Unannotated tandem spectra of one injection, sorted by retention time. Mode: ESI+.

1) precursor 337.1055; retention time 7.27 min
```text
337.1039|100
126.0223|12
100.9934|11
335.2228|9
313.2341|9
202.0871|9
310.9036|9
228.1224|8
326.0158|8
335.1728|8
313.2005|7
127.9555|7
164.0809|7
167.0043|6
174.9934|6
186.1645|6
249.1799|6
335.2546|6
```

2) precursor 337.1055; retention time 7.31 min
```text
337.1013|100
157.9745|17
126.0023|14
258.9409|14
289.0670|13
335.2264|13
283.9433|12
192.8905|11
251.0089|11
299.0757|11
163.0061|10
190.8447|10
144.9082|10
126.1004|9
208.9931|9
200.8480|8
262.9046|8
111.0067|8
```

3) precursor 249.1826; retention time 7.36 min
```text
249.1840|100
208.8177|40
138.9698|27
192.0088|23
125.0903|20
217.1228|20
139.0776|19
223.0286|19
121.0550|19
178.1044|19
193.0053|19
148.0867|18
80.9469|17
190.9505|16
202.9810|16
176.9839|16
191.0727|16
184.9714|15
```

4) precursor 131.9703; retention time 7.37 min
```text
121.9685|100
86.0978|42
90.9038|42
97.0076|21
107.0156|17
109.0417|10
103.9556|9
103.9359|8
100.9898|8
109.1463|5
```

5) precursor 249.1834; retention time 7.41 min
```text
249.1837|100
124.0967|11
215.0802|10
222.9233|9
197.9650|8
113.9921|8
128.0607|8
134.9783|6
208.9890|6
245.0286|6
184.0821|6
115.0725|6
115.9551|6
173.0488|6
177.9861|5
83.0108|5
203.1148|5
221.0143|4
```

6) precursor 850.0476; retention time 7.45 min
```text
808.0032|100
437.1942|50
809.0048|30
415.2102|22
850.0369|13
184.0742|13
411.9478|11
245.9366|11
438.1990|10
390.9478|9
503.8878|8
247.9323|8
284.0742|8
258.9116|7
563.9702|7
412.7740|7
808.9537|7
169.0984|6
```

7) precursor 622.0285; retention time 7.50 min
```text
622.0287|100
540.0049|10
455.9853|3
225.9294|2
541.0045|2
229.9193|2
411.9879|2
290.9273|2
309.9598|2
311.9490|2
244.9257|2
291.9429|2
228.9092|2
475.9949|2
245.9327|2
204.9762|2
247.9410|2
292.9213|2
```

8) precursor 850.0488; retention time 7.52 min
```text
808.0002|100
808.9982|30
675.9755|14
359.9481|11
850.0375|10
227.9319|8
543.9586|8
327.9861|7
184.0753|7
245.9403|7
230.9276|7
319.9334|7
752.7713|7
236.9688|7
294.8972|7
243.9276|6
111.9804|6
206.9986|6
```

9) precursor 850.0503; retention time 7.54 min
```text
808.0021|100
809.0090|22
245.9425|18
229.9259|14
175.9882|14
850.0424|13
115.9712|10
595.7374|9
320.9120|9
431.9576|8
678.9717|8
192.1468|7
778.3483|7
359.9486|7
396.3093|7
517.8417|7
216.9503|7
339.9962|6
```

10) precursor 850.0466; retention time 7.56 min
```text
807.9979|100
850.0419|18
809.0047|13
675.9797|10
165.9481|7
525.8194|6
319.9431|5
224.0256|5
810.0525|5
811.8744|5
697.4850|4
206.0646|4
311.1590|4
380.9789|4
645.8907|4
173.9925|4
299.9348|4
441.9832|4
```

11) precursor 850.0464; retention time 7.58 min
```text
808.0029|100
850.0537|20
245.9345|14
808.9948|14
809.0469|8
602.8751|5
215.0220|5
656.0162|5
601.2933|4
627.9844|4
453.9629|4
739.6338|4
243.9409|4
173.9922|4
237.1130|4
489.9479|4
714.3946|4
787.9084|4
```

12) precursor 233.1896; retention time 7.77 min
```text
233.1904|100
231.0992|12
174.9914|12
151.9367|10
174.9675|10
205.0500|10
146.9980|9
99.0433|8
112.9231|8
115.0762|8
149.0111|8
181.0445|8
218.1626|8
107.9295|7
131.9679|7
207.0600|7
217.0478|7
121.9645|6
```

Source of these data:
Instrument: maXis 4G
Run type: blank
Data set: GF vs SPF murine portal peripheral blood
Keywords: blood, mouse, bile acids, portal, peripheral, SPF
